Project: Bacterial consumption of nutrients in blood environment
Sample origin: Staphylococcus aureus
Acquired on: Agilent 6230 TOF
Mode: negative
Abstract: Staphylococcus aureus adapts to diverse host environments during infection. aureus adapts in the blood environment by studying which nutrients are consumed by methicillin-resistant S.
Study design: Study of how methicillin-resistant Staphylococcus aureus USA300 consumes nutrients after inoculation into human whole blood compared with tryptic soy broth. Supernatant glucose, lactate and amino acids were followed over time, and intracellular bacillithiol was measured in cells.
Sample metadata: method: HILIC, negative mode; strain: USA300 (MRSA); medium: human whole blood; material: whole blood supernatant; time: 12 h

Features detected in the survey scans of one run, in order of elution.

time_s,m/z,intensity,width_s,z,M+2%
1161,454.854,6.6e3,9,-,-
1162,1038.007,9.2e3,40,-,-
1162,276.924,7.0e3,59,-,-
1163,240.932,1.1e4,47,-,-
1163,430.873,1.1e4,5,-,-
1163,335.931,6.4e3,8,-,-
1163,400.894,6.1e3,17,-,-
1164,196.942,1.3e4,4,-,-
1164,294.946,8.3e3,8,-,-
1164,452.863,6.0e3,7,-,-
1166,111.861,1.2e4,11,-,-
1166,462.852,6.9e3,9,-,-
1167,462.848,7.8e3,76,-,-
1167,470.864,7.0e3,11,-,-
1167,190.933,6.4e3,14,-,-
1168,209.933,1.9e4,29,-,-
1168,128.976,1.4e4,7,-,-
1168,368.899,1.3e4,83,-,-
1168,346.909,1.2e4,104,-,-
1168,231.955,6.1e3,56,-,-
1169,1021.633,1.1e4,9,-,-
1169,318.936,9.8e3,29,-,-
1170,398.903,8.5e3,247,-,-
1170,582.835,6.7e3,8,-,-
1170,336.919,6.4e3,18,-,-
1172,506.868,9.3e3,77,-,-
1172,474.880,8.2e3,133,-,-
1172,258.927,7.8e3,9,-,-
1173,1021.616,1.2e4,16,-,-
1173,1038.015,8.5e3,19,-,-
1175,444.883,8.0e3,15,-,-
1175,206.961,7.5e3,31,-,-
1175,534.850,6.8e3,16,-,-
1176,374.908,8.4e3,94,-,-
1176,424.891,7.3e3,8,-,-
1176,505.879,6.7e3,29,-,-
1177,281.005,1.3e4,246,-,-
1177,211.956,9.7e3,14,-,-
1177,456.874,7.0e3,16,-,-
1177,582.845,6.7e3,8,-,-
1177,462.852,6.5e3,6,-,-
1177,190.936,6.0e3,12,-,-
1178,209.969,1.8e4,29,-,-
1179,506.864,7.6e3,8,-,-
1180,338.902,7.4e3,29,-,-
1180,530.829,6.9e3,81,-,-
1181,440.879,9.5e3,56,-,-
1181,464.846,7.3e3,171,-,-
1181,236.946,6.8e3,30,-,-
1181,508.854,6.0e3,25,-,-
1182,454.862,7.9e3,27,-,-
1182,195.935,7.5e3,28,-,-
1182,590.803,6.5e3,129,-,-
1182,252.930,6.3e3,17,-,-
1183,128.975,1.5e4,30,-,-
1183,289.940,9.4e3,37,-,-
1185,222.952,6.9e3,18,-,-
1185,143.984,6.5e3,192,-,-
1187,362.887,1.7e4,64,-,-
1188,90.140,1.4e4,14,-,-
1188,281.943,1.2e4,14,-,-
1188,452.857,7.6e3,53,-,-
1188,315.926,6.7e3,82,-,-
1188,534.859,6.5e3,12,-,-
1190,155.005,2.9e4,205,-,-
1190,318.933,8.9e3,28,-,-
1191,211.955,1.0e4,21,-,-
1191,358.904,6.2e3,35,-,-
1192,168.982,9.0e3,7,-,-
1192,205.960,8.2e3,117,-,-
1192,336.925,6.7e3,33,-,-
1193,290.933,1.1e4,41,-,-
1193,291.000,6.8e3,16,-,-
1194,190.931,6.3e3,10,-,-
1195,294.899,9.9e3,53,-,-
1195,284.941,8.4e3,6,-,-
1195,206.958,7.0e3,48,-,-
1195,360.892,6.9e3,52,-,-
1196,276.926,8.1e3,19,-,-
1196,524.830,6.8e3,63,-,-
1196,468.868,6.3e3,30,-,-
1197,1035.807,7.2e3,9,-,-
1197,116.956,6.5e3,23,-,-
1197,252.930,6.2e3,14,-,-
1198,486.868,8.6e3,163,-,-
1199,209.933,1.8e4,41,-,-
1199,460.863,7.3e3,38,-,-
1199,454.862,6.9e3,15,-,-
1200,1038.008,1.1e4,31,-,-
1200,484.872,7.8e3,47,-,-
1200,656.868,6.7e3,11,-,-
1202,490.881,9.7e3,13,-,-
1202,175.964,7.6e3,16,-,-
1203,111.856,1.2e4,11,-,-
1204,422.859,6.9e3,103,-,-
1205,276.927,7.4e3,7,-,-
1206,306.924,8.3e3,12,-,-
1206,462.848,7.6e3,41,-,-
1206,177.945,6.9e3,137,-,-
1206,446.876,6.9e3,83,-,-
1207,346.907,1.2e4,16,-,-
1207,505.883,6.8e3,9,-,-
1208,352.917,9.1e3,76,-,-
1208,396.911,9.1e3,159,-,-
1208,436.877,7.5e3,26,-,-
1208,338.898,7.3e3,13,-,-
1209,240.932,1.2e4,112,-,-
1209,318.932,9.5e3,33,-,-
1210,252.935,6.6e3,10,-,-
1210,190.932,6.4e3,7,-,-
1211,90.134,1.4e4,20,-,-
1211,443.897,6.0e3,43,-,-
1212,456.886,7.2e3,10,-,-
1214,358.988,1.2e4,157,-,-
1214,290.934,1.1e4,9,-,-
1214,490.877,9.7e3,19,-,-
1215,362.887,1.8e4,34,-,-
1215,90.132,1.4e4,12,-,-
1215,358.909,6.9e3,18,-,-
1216,308.924,8.9e3,176,-,-
1216,508.852,6.1e3,28,-,-
1217,473.892,6.0e3,14,-,-
1218,470.871,8.1e3,57,-,-
1219,424.888,7.3e3,51,-,-
1219,237.950,6.5e3,55,-,-
1219,231.956,6.3e3,22,-,-
1220,582.848,7.7e3,11,-,-
1220,498.839,6.3e3,19,-,-
1220,1023.563,6.0e3,11,-,-
1221,474.880,7.2e3,19,-,-
1222,195.936,8.2e3,23,-,-
1223,360.886,7.8e3,9,-,-
1223,322.922,7.3e3,49,-,-
1223,358.903,6.1e3,20,-,-
1224,289.941,9.9e3,47,-,-
1224,1037.994,9.4e3,13,-,-
1224,505.879,6.6e3,35,-,-
1224,116.951,6.4e3,9,-,-
1225,211.956,9.4e3,18,-,-
1225,534.858,7.2e3,61,-,-
1225,336.923,6.4e3,15,-,-
1225,512.825,6.3e3,38,-,-
1226,290.933,1.1e4,22,-,-
1226,258.921,8.6e3,91,-,-
1226,284.942,8.2e3,10,-,-
1226,500.858,5.9e3,7,-,-
1228,90.131,1.4e4,8,-,-
1228,342.993,1.2e4,178,-,-
1228,211.961,1.0e4,8,-,-
1228,470.867,7.9e3,11,-,-
1228,524.824,6.8e3,74,-,-
1229,209.969,1.9e4,41,-,-
1229,306.928,7.9e3,43,-,-
1229,443.900,6.0e3,13,-,-
1230,113.663,7.1e3,10,-,-
1232,474.885,8.7e3,11,-,-
1232,290.997,6.8e3,14,-,-
1234,522.828,9.1e3,63,-,-
1234,312.905,8.7e3,37,-,-
1235,534.852,6.3e3,13,-,-
1236,468.864,6.1e3,17,-,-
1236,460.859,6.0e3,8,-,-
1237,444.884,8.1e3,35,-,-
1237,532.834,7.5e3,71,-,-
1237,344.911,6.7e3,60,-,-
1238,396.911,9.1e3,41,-,-
1238,528.840,7.0e3,132,-,-
1238,122.975,6.1e3,175,-,-
1239,168.981,9.7e3,87,-,-
1239,116.956,6.7e3,12,-,-
1240,294.897,8.9e3,12,-,-
1240,211.953,8.7e3,6,-,-
1240,446.874,6.3e3,18,-,-
1241,206.960,7.1e3,49,-,-
1242,212.954,1.4e4,17,-,-
1242,360.891,7.2e3,66,-,-
1243,90.132,1.4e4,9,-,-
1243,436.877,7.8e3,67,-,-
1243,544.833,7.1e3,56,-,-
1244,456.881,8.5e3,89,-,-
1244,460.868,6.9e3,27,-,-
1244,454.860,6.5e3,23,1,-
1245,362.887,1.8e4,15,-,-
1247,1022.507,8.0e3,9,-,-
1248,236.949,8.7e3,9,-,-
1248,462.846,8.0e3,28,-,-
1249,470.871,9.1e3,36,-,-
1249,336.921,6.8e3,10,-,-
1251,111.863,1.1e4,21,-,-
1251,444.890,9.6e3,14,-,-
1251,354.921,8.7e3,22,-,-
1252,211.954,9.6e3,13,-,-
1252,252.931,6.7e3,21,-,-
1254,440.878,8.9e3,73,-,-
1254,474.883,8.4e3,63,-,-
1254,175.965,7.6e3,60,-,-
1254,484.864,6.0e3,7,-,-
1255,196.945,1.1e4,37,-,-
1255,352.915,8.9e3,18,-,-
1255,534.852,6.4e3,11,-,-
1256,116.956,7.6e3,10,-,-
1256,582.844,7.4e3,21,-,-
1257,422.858,7.4e3,50,-,-
1258,432.869,8.4e3,134,-,-
1258,257.942,6.1e3,22,-,-
1259,368.898,1.2e4,6,-,-
1259,195.939,7.9e3,16,-,-
1259,484.873,7.9e3,42,-,-
1259,544.837,7.3e3,42,-,-
1260,486.869,9.0e3,52,-,-
1260,462.849,8.2e3,40,-,-
1260,532.837,7.9e3,17,-,-
1260,444.883,7.6e3,9,-,-
1260,236.949,7.5e3,24,-,-
1260,360.895,6.5e3,20,-,-
1260,358.903,6.3e3,30,-,-
1262,505.878,6.6e3,19,-,-
1263,290.931,1.1e4,26,-,-
1264,175.968,7.0e3,25,-,-
1264,468.870,6.6e3,5,-,-
1265,90.135,1.4e4,33,-,-
1265,195.933,7.1e3,5,-,-
1265,446.871,6.6e3,8,-,-
1265,473.891,6.4e3,55,-,-
1266,116.952,7.2e3,10,-,-
1266,534.860,6.7e3,20,-,-
1267,522.833,8.5e3,34,-,-
1267,460.862,7.4e3,12,-,-
1267,454.865,7.3e3,14,-,-
1267,268.900,6.9e3,25,-,-
1267,514.844,6.0e3,6,-,-
1268,211.958,1.1e4,17,-,-
1268,195.939,8.6e3,13,-,-
1268,322.924,7.2e3,28,-,-
1268,443.900,6.5e3,50,-,-
1269,209.933,2.1e4,37,-,-
1269,209.969,1.9e4,37,-,-
1269,1022.565,8.9e3,8,-,-
1269,424.892,7.0e3,10,-,-
1270,294.901,8.5e3,6,-,-
1270,358.910,6.4e3,14,-,-
1270,222.950,6.3e3,14,-,-
1271,352.918,9.5e3,12,-,-
1271,448.861,6.6e3,149,-,-
1272,250.964,8.5e3,6,-,-
1272,500.853,7.0e3,160,-,-
1273,524.829,6.0e3,8,-,-
1274,498.840,6.7e3,18,-,-
1276,346.909,1.3e4,69,-,-
1276,290.936,1.1e4,7,-,-
1276,276.924,8.5e3,163,-,-
1276,205.962,7.5e3,35,-,-
1276,482.850,6.3e3,14,-,-
1277,360.891,7.4e3,11,-,-
1278,362.886,1.7e4,38,-,-
1278,111.865,1.1e4,8,-,-
1278,1038.005,8.7e3,28,-,-
1278,335.930,8.4e3,149,-,-
1279,452.858,7.5e3,63,-,-
1279,454.868,6.3e3,8,-,-
1281,1021.638,1.2e4,8,-,-
1281,470.873,9.6e3,42,-,-
1281,506.863,8.0e3,12,-,-
1281,460.864,7.6e3,25,-,-
1281,530.828,7.3e3,31,-,-
1281,424.886,7.0e3,5,-,-
1282,258.924,8.0e3,36,-,-
1282,322.924,7.2e3,10,-,-
1283,318.928,8.4e3,17,-,-
1283,206.960,7.4e3,15,-,-
1284,444.889,8.8e3,45,-,-
1284,486.865,7.5e3,20,-,-
1284,514.847,6.0e3,13,-,-
1285,368.899,1.4e4,92,-,-
1285,290.998,8.0e3,72,-,-
1286,336.923,7.5e3,82,-,-
1286,582.840,7.3e3,16,-,-
1287,354.919,9.4e3,42,-,-
1287,322.920,6.8e3,18,-,-
1287,217.019,6.5e3,17,-,-
1288,289.940,1.0e4,61,-,-
1288,335.931,7.9e3,9,-,-
1288,422.857,7.2e3,28,-,-
1289,268.967,6.1e3,8,-,-
1289,538.826,6.0e3,48,-,-
1292,532.835,8.0e3,83,-,-
1292,206.959,6.8e3,17,-,-
1293,440.877,9.2e3,43,-,-
1293,312.906,8.8e3,125,-,-
1293,335.927,7.5e3,13,-,-
1294,306.925,9.1e3,67,-,-
1296,1021.632,1.1e4,5,-,-
1296,424.886,7.4e3,15,-,-
1297,211.953,1.0e4,18,-,-
1297,490.880,1.0e4,87,-,-
1297,396.913,9.2e3,79,-,-
1297,454.861,7.8e3,23,1,-
1297,198.966,7.6e3,6,-,-
1297,466.866,7.0e3,10,-,-
1298,474.879,7.7e3,11,-,-
1298,360.893,7.1e3,16,-,-
1299,452.864,6.3e3,7,-,-
1300,522.828,1.0e4,15,1,-
1301,111.869,1.2e4,15,-,-
1302,128.974,1.4e4,18,-,-
1302,1038.001,9.2e3,44,-,-
1303,362.885,1.8e4,39,-,-
1303,474.881,8.2e3,12,-,-
1303,420.860,6.2e3,6,-,-
1304,456.881,7.6e3,49,-,-
1304,116.956,7.5e3,72,-,-
1305,398.899,6.3e3,9,-,-
1306,352.918,9.3e3,48,-,-
1306,338.902,7.4e3,97,-,-
1306,424.892,6.8e3,19,-,-
1307,198.963,7.4e3,18,-,-
1308,322.923,8.1e3,92,-,-
1309,195.937,8.8e3,28,-,-
1309,358.905,7.1e3,43,-,-
1310,289.940,1.0e4,21,-,-
1310,290.932,1.0e4,6,-,-
1311,90.134,1.4e4,14,-,-
1311,468.865,6.3e3,84,-,-
1312,90.128,1.4e4,7,-,-
1312,111.863,1.1e4,16,-,-
1312,466.872,7.7e3,191,-,-
1312,582.843,6.9e3,32,-,-
1313,444.892,9.3e3,8,-,-
1313,534.856,6.8e3,38,-,-
1313,473.888,5.9e3,25,-,-
1314,290.936,1.2e4,45,-,-
1314,600.806,6.2e3,52,-,-
1315,175.965,7.5e3,72,-,-
1315,252.928,6.9e3,9,-,-
1315,360.893,6.7e3,6,-,-
1315,544.837,6.4e3,41,-,-
1316,128.974,1.2e4,9,-,-
1316,294.899,9.4e3,31,-,-
1316,205.961,8.5e3,111,-,-
1316,206.959,6.9e3,28,-,-
1316,424.884,6.8e3,8,-,-
1317,250.961,8.9e3,19,-,-
1318,294.946,8.8e3,79,-,-
1318,335.927,8.2e3,86,-,-
1319,490.876,9.8e3,14,-,-
1319,498.839,6.5e3,28,-,-
1320,217.019,6.4e3,28,-,-
1320,338.902,6.2e3,27,-,-
1322,283.003,1.1e4,237,-,-
1323,211.958,1.1e4,20,-,-
1323,490.880,1.1e4,62,-,-
1323,444.890,8.2e3,7,-,-
1323,466.876,7.4e3,9,-,-
1323,198.962,7.2e3,8,-,-
1323,246.945,6.1e3,7,-,-
1324,318.933,9.8e3,152,-,-
1324,217.017,7.0e3,20,-,-
1324,460.865,6.8e3,43,-,-
1325,414.888,9.1e3,80,-,-
1326,522.830,9.2e3,28,-,-
1326,452.858,6.8e3,42,-,-
1326,424.886,6.5e3,25,-,-
1327,196.942,1.2e4,11,-,-
1327,444.884,8.5e3,48,-,-
1327,484.872,7.7e3,78,-,-
1327,468.871,6.6e3,12,-,-
1329,212.959,1.6e4,12,-,-
1329,506.868,9.6e3,100,-,-
1329,289.941,9.4e3,9,-,-
1330,258.925,8.5e3,10,-,-
1330,420.859,6.2e3,21,-,-
1331,440.879,9.7e3,39,-,-
1334,90.130,1.5e4,8,-,-
1334,281.941,1.3e4,412,-,-
1336,250.958,8.7e3,6,-,-
1337,360.888,7.9e3,21,-,-
1337,446.875,7.6e3,70,-,-
1338,221.956,8.1e3,261,-,-
1339,352.917,1.0e4,10,-,-
1339,289.939,8.8e3,11,-,-
1339,466.870,7.6e3,15,-,-
1339,434.869,6.7e3,172,-,-
1341,474.881,9.6e3,30,-,-
1341,222.949,6.3e3,20,-,-
1342,474.886,7.9e3,7,-,-
1342,656.872,6.3e3,10,-,-
1343,196.945,1.1e4,20,-,-
1343,284.944,8.4e3,21,-,-
1343,534.858,6.9e3,54,-,-
1344,209.933,2.2e4,57,-,-
1344,196.941,1.3e4,30,-,-
1344,315.925,6.7e3,126,-,-
1344,268.972,6.2e3,8,-,-
1345,294.945,7.7e3,31,-,-
1346,195.940,9.5e3,30,-,-
1346,582.839,6.1e3,6,-,-
1347,534.849,6.7e3,21,-,-
1348,354.923,9.5e3,50,-,-
1348,544.833,6.0e3,31,-,-
1349,460.867,7.1e3,44,-,-
